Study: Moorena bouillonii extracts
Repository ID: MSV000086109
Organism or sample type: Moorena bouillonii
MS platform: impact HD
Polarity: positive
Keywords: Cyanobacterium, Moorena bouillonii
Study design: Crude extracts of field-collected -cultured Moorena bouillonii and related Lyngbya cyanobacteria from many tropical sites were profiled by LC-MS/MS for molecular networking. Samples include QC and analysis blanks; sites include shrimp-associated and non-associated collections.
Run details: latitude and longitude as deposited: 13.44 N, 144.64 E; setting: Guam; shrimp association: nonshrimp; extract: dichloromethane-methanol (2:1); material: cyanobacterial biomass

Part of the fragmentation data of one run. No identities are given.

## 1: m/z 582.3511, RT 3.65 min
0-5%: [307.1597]
5-20%: [166.0625 / 206.0614 / 210.1301 / 220.0760 / 290.1598 / 293.1425 / 306.1563 / 336.1671 / 362.1852 / 460.2975 / 528.3621 / 544.3599 / 547.3761 / 582.3519]
20-100%: [278.1602 / 292.1395 / 546.3746]

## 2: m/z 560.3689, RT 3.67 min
5-20%: [81.0374 / 188.1451 / 302.2332]
20-100%: [85.0334 / 95.0556 / 153.1042 / 164.0857 / 166.0647 / 170.1328 / 180.0819 / 182.0967 / 234.1320 / 252.1426 / 257.2136 / 285.2093 / 321.1867 / 323.1873 / 528.3638]

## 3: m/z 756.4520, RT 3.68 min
0-5%: [195.1282 / 299.1486 / 471.2498]
5-20%: [86.0656 / 123.0905 / 126.0285 / 142.0626 / 196.1146 / 212.1301 / 274.1306 / 438.3102 / 470.2503 / 628.4065 / 629.4156]
20-100%: [211.1263 / 324.2180 / 325.2210 / 437.3080]

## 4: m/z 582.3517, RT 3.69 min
5-20%: [153.1042 / 166.0623 / 210.1292 / 220.0777 / 278.1594 / 290.1605 / 293.1423 / 306.1566 / 336.1687 / 362.1856 / 442.2883 / 528.3620 / 544.3665 / 547.3783 / 582.3517]
20-100%: [206.0605 / 292.1396 / 546.3743]

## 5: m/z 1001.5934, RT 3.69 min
0-5%: [546.3219 / 546.3728 / 584.3626 / 665.3604]
20-100%: [1001.5942]

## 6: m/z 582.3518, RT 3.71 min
5-20%: [153.1045 / 170.1329 / 278.1588 / 293.1436 / 306.1570 / 362.1858 / 442.2875 / 460.3003 / 508.3526 / 528.3638 / 544.3550]
20-100%: [166.0624 / 206.0616 / 210.1288 / 292.1397 / 336.1685 / 546.3748 / 547.3807]

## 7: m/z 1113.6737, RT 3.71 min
5-20%: [156.0785 / 555.2806 / 582.3538 / 830.4814 / 909.5403 / 1049.6510 / 1063.6497 / 1081.6497 / 1082.6494 / 1093.6580 / 1094.6575 / 1098.6783 / 1110.6754]
20-100%: [1095.6652 / 1096.6677 / 1097.6688 / 1111.6659 / 1113.6740]

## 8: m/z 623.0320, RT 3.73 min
0-5%: [269.9237 / 291.9265 / 353.9477 / 395.9606]
5-20%: [289.9310 / 331.9439 / 351.9518 / 413.9709 / 415.9658 / 455.9821 / 457.9789 / 475.9902 / 541.0073]
20-100%: [393.9628 / 477.9854 / 540.0037 / 558.0149 / 623.0317]

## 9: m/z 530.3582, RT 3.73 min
5-20%: [95.0548 / 105.0415 / 119.0582 / 121.0374 / 135.0562 / 139.0876 / 156.1161 / 170.1325 / 182.1330 / 283.1706 / 323.2024 / 479.3419 / 480.3408]
20-100%: [109.0365 / 297.1859 / 298.1889 / 299.1847 / 478.3401]

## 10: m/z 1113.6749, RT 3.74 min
5-20%: [532.3621 / 546.3716 / 555.2828 / 566.3511 / 568.3412 / 582.3514 / 1081.6510 / 1082.6560 / 1083.6594 / 1093.6454 / 1097.6696 / 1098.6766 / 1109.6838 / 1110.6814]
20-100%: [1095.6646 / 1096.6709 / 1111.6647 / 1113.6764]

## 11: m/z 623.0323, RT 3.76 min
0-5%: [269.9236 / 290.9149 / 353.9476 / 478.9805]
5-20%: [289.9314 / 331.9431 / 351.9517 / 413.9708 / 415.9665 / 455.9834 / 457.9800 / 541.0063]
20-100%: [393.9627 / 475.9897 / 477.9854 / 540.0040 / 558.0145 / 623.0317]

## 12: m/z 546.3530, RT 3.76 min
0-5%: [135.0547 / 378.2313]
5-20%: [81.0372 / 98.0668 / 110.0401 / 116.0432 / 137.0352 / 234.1330 / 243.1963 / 252.1446 / 261.2077 / 300.1873 / 454.3028 / 514.3827]
20-100%: [109.0368 / 297.1864 / 298.1903 / 299.1834]

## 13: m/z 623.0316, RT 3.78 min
0-5%: [269.9229 / 290.9155 / 478.9833 / 559.0154]
5-20%: [289.9302 / 331.9444 / 351.9506 / 413.9695 / 415.9669 / 455.9818 / 457.9782 / 541.0057]
20-100%: [393.9635 / 475.9891 / 477.9845 / 540.0034 / 558.0147 / 623.0317]

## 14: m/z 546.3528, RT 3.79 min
0-5%: [149.0714 / 243.1948 / 300.1870 / 418.3246]
5-20%: [137.0345 / 172.1126 / 180.0811 / 234.1322 / 261.2076 / 357.2096 / 428.3074 / 454.3032 / 515.3875]
20-100%: [109.0367 / 297.1862 / 298.1895 / 299.1834 / 514.3832]

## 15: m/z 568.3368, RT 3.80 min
0-5%: [280.1387 / 444.3023 / 501.3346 / 515.3500 / 531.3791 / 533.3599]
5-20%: [293.1473 / 349.1721 / 500.3320 / 514.3461 / 530.3782 / 532.3582]
20-100%: [348.1688]

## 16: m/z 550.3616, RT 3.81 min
0-5%: [299.1837 / 516.3874]
5-20%: [429.3111]
20-100%: [428.3079 / 514.3837 / 515.3870]

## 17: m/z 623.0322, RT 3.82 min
0-5%: [269.9227 / 353.9465 / 395.9604 / 457.9781]
5-20%: [289.9309 / 331.9435 / 351.9503 / 393.9630 / 413.9702 / 415.9652 / 455.9826 / 475.9893 / 541.0049]
20-100%: [477.9859 / 540.0042 / 558.0144 / 623.0319]

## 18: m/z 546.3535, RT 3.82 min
0-5%: [234.1328 / 261.2068 / 298.1893 / 429.3118 / 454.3033]
5-20%: [109.0364 / 297.1859 / 299.1840 / 515.3867]
20-100%: [428.3079 / 514.3836]

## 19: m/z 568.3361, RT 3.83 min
0-5%: [220.1112 / 236.1122 / 280.1408 / 294.1493 / 350.1745 / 515.3527 / 517.3116 / 528.3637 / 531.3817 / 533.3635]
5-20%: [444.3035 / 500.3306 / 514.3457 / 530.3752 / 532.3578]
20-100%: [293.1469 / 348.1693 / 349.1729]

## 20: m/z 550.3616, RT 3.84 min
0-5%: [550.3610]
5-20%: [429.3112 / 516.3893]
20-100%: [428.3079 / 514.3839 / 515.3871]

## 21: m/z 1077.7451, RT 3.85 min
0-5%: [428.3074]
5-20%: [516.3888 / 553.3619]
20-100%: [514.3840 / 515.3873 / 550.3614 / 551.3643 / 552.3593]

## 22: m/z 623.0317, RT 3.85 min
0-5%: [269.9217 / 287.9359 / 353.9466 / 457.9798]
5-20%: [289.9311 / 331.9436 / 351.9506 / 393.9627 / 413.9699 / 415.9655 / 455.9826 / 475.9895 / 541.0067]
20-100%: [477.9855 / 540.0037 / 558.0151 / 623.0316]

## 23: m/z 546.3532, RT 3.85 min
0-5%: [172.1130 / 234.1331 / 261.2068 / 298.1907 / 429.3125 / 454.3038]
5-20%: [109.0367 / 299.1838 / 515.3882]
20-100%: [297.1860 / 428.3081 / 514.3840]

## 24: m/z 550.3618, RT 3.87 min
0-5%: [299.1849]
5-20%: [429.3116 / 516.3892]
20-100%: [428.3082 / 514.3839 / 515.3876]

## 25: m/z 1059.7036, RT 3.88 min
5-20%: [142.0618 / 144.0416 / 210.1312 / 211.1272 / 295.1720 / 327.2000 / 340.2138 / 439.2868 / 492.3557 / 734.4993 / 831.5532 / 832.5550 / 1027.6752 / 1028.6790]
20-100%: [213.1059 / 294.1687 / 326.1969 / 1059.7019]

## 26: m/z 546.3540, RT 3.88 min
0-5%: [109.0367 / 179.1101 / 299.1844 / 398.7237 / 429.3105]
5-20%: [297.1854 / 515.3875]
20-100%: [428.3078 / 514.3839]

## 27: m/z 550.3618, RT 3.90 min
0-5%: [398.7236]
5-20%: [429.3116 / 516.3903]
20-100%: [428.3084 / 514.3840 / 515.3873]

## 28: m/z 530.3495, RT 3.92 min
5-20%: [114.0638 / 137.0348 / 144.0415 / 170.1328 / 194.1062 / 197.1093 / 211.1168 / 225.1067 / 294.1690 / 311.1979 / 320.2118 / 409.2630 / 492.3562 / 507.3477]
20-100%: [116.0433 / 142.0619 / 193.1030 / 506.3444]

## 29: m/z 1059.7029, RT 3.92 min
5-20%: [142.0621 / 144.0416 / 210.1310 / 211.1277 / 327.2007 / 340.2131 / 439.2868 / 621.4120 / 734.4984 / 831.5518 / 832.5561 / 983.6871 / 1027.6780 / 1028.6783]
20-100%: [213.1059 / 294.1693 / 326.1973 / 1059.7030]

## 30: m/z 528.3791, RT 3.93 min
5-20%: [70.0313 / 114.0640 / 144.0415 / 161.0741 / 165.1058 / 194.1064 / 197.1093 / 211.1159 / 225.1068 / 257.1345 / 294.1688 / 320.2121 / 507.3483]
20-100%: [116.0433 / 137.0348 / 142.0620 / 193.1031 / 506.3447]

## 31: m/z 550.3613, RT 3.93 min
0-5%: [137.0354 / 384.7245 / 399.7242 / 491.7883 / 492.2915 / 550.3577]
5-20%: [193.1029 / 398.7233 / 399.2241 / 429.3120 / 516.3909]
20-100%: [428.3088 / 514.3840 / 515.3875]

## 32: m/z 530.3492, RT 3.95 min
5-20%: [114.0637 / 137.0349 / 144.0414 / 194.1068 / 197.1090 / 211.1175 / 225.1072 / 257.1351 / 294.1684 / 311.1978 / 320.2113 / 326.1967 / 409.2634 / 507.3483]
20-100%: [116.0433 / 142.0620 / 193.1031 / 506.3449]

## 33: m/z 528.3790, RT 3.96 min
5-20%: [114.0639 / 144.0414 / 161.0736 / 165.1052 / 194.1061 / 197.1091 / 211.1163 / 225.1061 / 294.1680 / 308.1767 / 311.1969 / 320.2111 / 507.3468]
20-100%: [116.0433 / 137.0349 / 142.0618 / 193.1030 / 506.3444]

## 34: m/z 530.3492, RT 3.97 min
5-20%: [114.0641 / 137.0349 / 144.0412 / 194.1063 / 197.1091 / 211.1167 / 225.1068 / 257.1353 / 294.1689 / 311.1986 / 320.2115 / 409.2628 / 492.3552 / 507.3481]
20-100%: [116.0432 / 142.0618 / 193.1030 / 506.3443]

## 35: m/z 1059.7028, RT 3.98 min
5-20%: [100.0827 / 142.0621 / 144.0415 / 210.1309 / 211.1268 / 327.2000 / 340.2137 / 439.2858 / 734.4970 / 831.5510 / 832.5543 / 983.6832 / 1027.6742 / 1028.6761]
20-100%: [213.1057 / 294.1690 / 326.1972 / 1059.7021]

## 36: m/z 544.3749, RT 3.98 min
5-20%: [119.0584 / 135.0555 / 153.1043 / 170.1324 / 243.1951 / 261.2071 / 287.2252 / 300.1871 / 304.2511 / 323.2028 / 456.3783 / 493.3605 / 494.3547]
20-100%: [109.0366 / 297.1861 / 298.1892 / 299.1837 / 492.3560]

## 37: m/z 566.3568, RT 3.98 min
0-5%: [261.1150 / 278.1594 / 348.1945 / 426.2925 / 444.3033 / 499.3556 / 531.3817]
5-20%: [498.3520 / 512.3688 / 530.3790]
20-100%: [260.1118 / 346.1893 / 347.1928]

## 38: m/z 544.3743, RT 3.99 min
5-20%: [105.0411 / 119.0586 / 135.0554 / 153.1043 / 170.1327 / 243.1953 / 261.2073 / 287.2250 / 304.2522 / 323.2027 / 456.3791 / 493.3596 / 494.3549]
20-100%: [109.0367 / 297.1861 / 298.1898 / 299.1838 / 492.3565]

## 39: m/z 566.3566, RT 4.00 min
0-5%: [261.1155 / 278.1597 / 348.1954 / 426.2921 / 444.3026 / 499.3556 / 512.3680 / 513.3709 / 531.3828]
5-20%: [347.1931 / 498.3528 / 530.3786]
20-100%: [260.1115 / 346.1896]

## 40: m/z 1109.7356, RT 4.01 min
0-5%: [348.1960 / 513.3736 / 514.3813 / 528.3629 / 532.3843 / 534.3292 / 550.3591 / 564.3403 / 1095.6614]
5-20%: [347.1931 / 512.3677 / 569.3570]
20-100%: [346.1897 / 530.3788 / 531.3824 / 566.3561 / 567.3597 / 568.3553]

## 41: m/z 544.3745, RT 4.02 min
5-20%: [81.0378 / 105.0411 / 119.0586 / 135.0554 / 153.1043 / 170.1325 / 243.1952 / 261.2076 / 287.2246 / 323.2032 / 456.3787 / 493.3600 / 494.3545]
20-100%: [109.0366 / 297.1860 / 298.1899 / 299.1835 / 492.3560]

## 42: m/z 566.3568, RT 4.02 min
0-5%: [261.1146 / 278.1591 / 291.1678 / 348.1952 / 426.2921 / 444.3027 / 499.3553 / 513.3713 / 528.3643 / 531.3817]
5-20%: [498.3520 / 512.3675 / 530.3781]
20-100%: [260.1113 / 346.1895 / 347.1928]

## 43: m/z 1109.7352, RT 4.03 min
0-5%: [513.3737 / 514.3828 / 532.3854 / 550.3602 / 565.3448 / 1095.6631]
5-20%: [291.1677 / 347.1927 / 512.3676 / 528.3636 / 564.3405 / 569.3577]
20-100%: [346.1897 / 530.3798 / 531.3829 / 566.3562 / 567.3595 / 568.3555]

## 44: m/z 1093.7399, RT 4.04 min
5-20%: [326.1968 / 492.3571 / 493.3601 / 494.3555 / 512.3673 / 528.3609 / 546.3736 / 553.3635 / 567.3583 / 568.3546]
20-100%: [346.1895 / 514.3841 / 515.3881 / 530.3796 / 550.3611 / 551.3643 / 552.3588 / 566.3557]

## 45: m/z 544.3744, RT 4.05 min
5-20%: [84.0495 / 105.0414 / 119.0588 / 135.0555 / 153.1046 / 243.1958 / 261.2076 / 287.2238 / 323.2031 / 456.3789 / 493.3597 / 494.3550]
20-100%: [109.0368 / 170.1326 / 297.1862 / 298.1898 / 299.1838 / 492.3562]

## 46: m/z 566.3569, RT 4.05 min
0-5%: [205.0888 / 261.1158 / 278.1605 / 292.1714 / 348.1955 / 426.2923 / 444.3032 / 499.3550 / 513.3715 / 528.3635 / 531.3826]
5-20%: [291.1682 / 498.3523 / 512.3681 / 530.3791]
20-100%: [260.1114 / 346.1897 / 347.1928]

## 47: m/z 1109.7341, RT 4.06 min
0-5%: [292.1720 / 513.3745 / 514.3825 / 532.3867 / 550.3599]
5-20%: [347.1925 / 512.3683 / 528.3647 / 531.3820 / 564.3408 / 569.3578 / 1095.6628]
20-100%: [291.1684 / 346.1899 / 530.3796 / 566.3568 / 567.3600 / 568.3552]

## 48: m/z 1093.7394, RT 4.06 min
5-20%: [291.1681 / 326.1975 / 492.3561 / 494.3555 / 512.3668 / 546.3726 / 548.3471 / 553.3590 / 567.3612 / 568.3547]
20-100%: [346.1890 / 514.3835 / 515.3868 / 530.3785 / 550.3607 / 551.3636 / 552.3582 / 566.3566]

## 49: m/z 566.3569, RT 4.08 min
0-5%: [162.0670 / 206.0958 / 208.1124 / 220.1141 / 261.1149 / 426.2922 / 444.3025 / 528.3641]
5-20%: [205.0890 / 292.1717 / 347.1927 / 498.3515 / 512.3683 / 530.3782 / 531.3823]
20-100%: [260.1116 / 291.1682 / 346.1895]

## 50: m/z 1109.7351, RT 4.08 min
0-5%: [513.3717 / 514.3822 / 528.3640 / 532.3848 / 550.3575 / 564.3406 / 1095.6652]
5-20%: [292.1717 / 347.1929 / 512.3692 / 569.3578]
20-100%: [291.1684 / 346.1897 / 530.3791 / 531.3823 / 566.3563 / 567.3599 / 568.3550]

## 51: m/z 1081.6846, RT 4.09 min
0-5%: [170.1324 / 291.1680 / 512.3688 / 530.3760 / 535.3241 / 568.3569]
5-20%: [346.1926 / 492.3556 / 514.3841 / 515.3878 / 526.3636 / 544.3745 / 550.3613 / 551.3641 / 552.3626 / 566.3579]
20-100%: [1079.6683 / 1081.6820]

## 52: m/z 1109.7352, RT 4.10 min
0-5%: [290.1613 / 532.3860 / 565.3443 / 1096.6698]
5-20%: [292.1717 / 347.1932 / 512.3686 / 528.3649 / 564.3423 / 569.3577 / 1095.6648]
20-100%: [291.1684 / 346.1898 / 530.3797 / 531.3839 / 566.3564 / 567.3604 / 568.3550]

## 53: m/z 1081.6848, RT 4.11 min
0-5%: [291.1702 / 294.1729 / 326.1965 / 346.1909 / 492.3533 / 512.3761 / 514.3806 / 530.3787 / 535.3220 / 544.3851 / 550.3550 / 552.3491 / 568.3507 / 1067.6217 / 1068.6312]
5-20%: [566.3571]
20-100%: [1079.6686 / 1081.6825]

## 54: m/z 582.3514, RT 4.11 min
5-20%: [153.1037 / 170.1320 / 235.1019 / 307.1543 / 458.3165 / 460.3309 / 546.3194 / 547.4135 / 548.3433]
20-100%: [166.0623 / 236.1110 / 306.1565 / 308.1378 / 321.1804 / 362.1852 / 544.3946 / 545.3976 / 546.3784]

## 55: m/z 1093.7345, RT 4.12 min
5-20%: [531.3810 / 564.3405]
20-100%: [213.1059 / 291.1677 / 294.1684 / 326.1967 / 327.1987 / 512.3694 / 513.3707 / 514.3820 / 528.3641 / 530.3788 / 548.3460 / 549.3511 / 550.3488 / 551.3516 / 566.3557 / 567.3590]

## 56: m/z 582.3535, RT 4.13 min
5-20%: [153.1040 / 170.1323 / 220.0769 / 236.1094 / 322.1854 / 323.1577 / 458.3194 / 547.3894]
20-100%: [166.0621 / 306.1560 / 307.1602 / 308.1352 / 321.1819 / 362.1862 / 544.3949 / 545.3980 / 546.3770 / 546.4044]

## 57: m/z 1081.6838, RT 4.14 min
0-5%: [294.1680 / 326.1970 / 512.3748 / 526.3640 / 528.3647 / 530.3757 / 531.3886 / 535.3220 / 536.3447 / 548.3583 / 550.3475 / 567.3574 / 568.3512 / 1067.6320]
5-20%: [291.1685 / 566.3563]
20-100%: [1079.6704 / 1081.6831]

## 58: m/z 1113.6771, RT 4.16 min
0-5%: [532.3886 / 1082.6500 / 1083.6591 / 1111.6643]
5-20%: [290.1615 / 531.3834 / 569.3563 / 1081.6506 / 1097.6709]
20-100%: [291.1680 / 292.1714 / 530.3795 / 566.3562 / 567.3602 / 568.3537 / 1095.6644 / 1096.6672 / 1113.6731]

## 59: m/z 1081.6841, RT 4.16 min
0-5%: [292.1745 / 294.1672 / 512.3675 / 535.3165 / 544.2949 / 544.3733 / 558.3723 / 567.3591 / 568.3527 / 812.4700 / 1068.6313]
5-20%: [291.1663 / 326.1967 / 530.3815 / 566.3536 / 1067.6237]
20-100%: [1079.6703 / 1081.6854]

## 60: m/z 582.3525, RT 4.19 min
5-20%: [220.0792 / 235.1011 / 236.1096 / 307.1602 / 323.1610 / 459.3228 / 460.3336 / 514.3473 / 547.3759 / 580.3720]
20-100%: [166.0622 / 306.1571 / 308.1352 / 321.1819 / 458.3185 / 544.3950 / 545.3983 / 546.3807]

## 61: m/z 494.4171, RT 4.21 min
5-20%: [84.0489 / 107.0570 / 109.0749 / 111.0526 / 123.0905 / 153.1034 / 170.1317 / 197.1690 / 290.2458 / 306.2654 / 459.3993]
20-100%: [95.0556 / 135.0552 / 261.2422 / 279.2552 / 280.2574 / 289.2399 / 458.3926]

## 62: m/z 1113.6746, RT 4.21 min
0-5%: [128.0847 / 213.1425 / 243.1598 / 516.3960 / 548.3424 / 582.3530 / 618.3254 / 1083.6499]
5-20%: [156.0798 / 909.5433 / 1081.6492 / 1082.6499 / 1098.6656 / 1111.6754]
20-100%: [1095.6661 / 1096.6656 / 1097.6693 / 1113.6758]

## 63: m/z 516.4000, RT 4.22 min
0-5%: [304.1816 / 432.3308 / 482.3506]
5-20%: [431.3268]
20-100%: [430.3239 / 516.3996]

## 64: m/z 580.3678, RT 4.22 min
5-20%: [166.0626 / 220.0785 / 235.1038 / 295.1701 / 307.1590 / 308.1353 / 322.1854 / 331.1499 / 459.3205 / 490.3425 / 546.3740 / 546.4041 / 580.3712]
20-100%: [306.1567 / 321.1809 / 458.3192 / 544.3939 / 545.3955]

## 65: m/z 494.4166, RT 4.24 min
5-20%: [84.0497 / 95.0560 / 97.0705 / 107.0571 / 109.0734 / 153.1045 / 170.1333 / 197.1716 / 262.2456 / 306.2677 / 459.3970]
20-100%: [111.0530 / 135.0550 / 261.2428 / 279.2550 / 280.2585 / 289.2402 / 458.3946]

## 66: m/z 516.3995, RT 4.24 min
0-5%: [264.2246 / 432.3333 / 482.3575]
5-20%: [431.3248]
20-100%: [430.3239 / 516.3986]

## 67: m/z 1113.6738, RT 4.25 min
0-5%: [128.0810 / 182.0970 / 516.3965 / 582.3650 / 1063.6421]
5-20%: [213.1419 / 243.1533 / 514.3812 / 550.3698 / 1081.6436 / 1082.6516 / 1097.6677 / 1098.6787 / 1111.6924]
20-100%: [156.0787 / 1095.6624 / 1096.6660 / 1113.6774]

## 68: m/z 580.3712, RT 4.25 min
5-20%: [166.0617 / 210.1286 / 220.0787 / 235.1031 / 280.1391 / 307.1593 / 308.1351 / 310.1539 / 322.1873 / 459.3242 / 544.2997 / 546.4053 / 580.3688]
20-100%: [306.1562 / 321.1821 / 458.3191 / 544.3952 / 545.3967]

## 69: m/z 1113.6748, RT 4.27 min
0-5%: [1063.6371]
5-20%: [213.1416 / 514.3801 / 548.3400 / 550.3581 / 552.3529 / 909.5380 / 1064.6343 / 1081.6450 / 1082.6584 / 1083.6428 / 1097.6667 / 1098.6796 / 1111.6858]
20-100%: [156.0791 / 1095.6642 / 1096.6660 / 1113.6736]

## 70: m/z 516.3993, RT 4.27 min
0-5%: [95.0187 / 180.0791 / 428.3083 / 432.3286 / 457.3224 / 482.3662 / 514.3818]
5-20%: [431.3246]
20-100%: [430.3251 / 516.3985]

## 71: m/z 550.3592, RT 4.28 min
0-5%: [205.0901 / 206.0970 / 210.1289 / 292.1395 / 517.4014 / 548.3419 / 550.3617]
5-20%: [291.1697 / 427.2930 / 429.3112 / 513.3693 / 516.3948]
20-100%: [426.2912 / 428.3073 / 512.3674 / 514.3828 / 515.3880]

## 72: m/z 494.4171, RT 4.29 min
5-20%: [81.0382 / 107.0570 / 109.0736 / 111.0516 / 135.0907 / 149.1094 / 153.1049 / 197.1694 / 459.3960]
20-100%: [95.0575 / 135.0557 / 170.1325 / 261.2433 / 279.2549 / 280.2595 / 289.2391 / 306.2682 / 458.3930]

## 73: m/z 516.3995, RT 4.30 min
0-5%: [181.0655 / 304.1726 / 383.2532 / 428.3064 / 482.3511]
5-20%: [431.3266]
20-100%: [430.3217 / 516.3995]

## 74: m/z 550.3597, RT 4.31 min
0-5%: [116.0446 / 205.0881 / 292.1710 / 548.3456]
5-20%: [291.1660 / 427.2954 / 429.3094 / 513.3719 / 516.3873 / 550.3576]
20-100%: [426.2916 / 428.3080 / 512.3675 / 514.3839 / 515.3882]
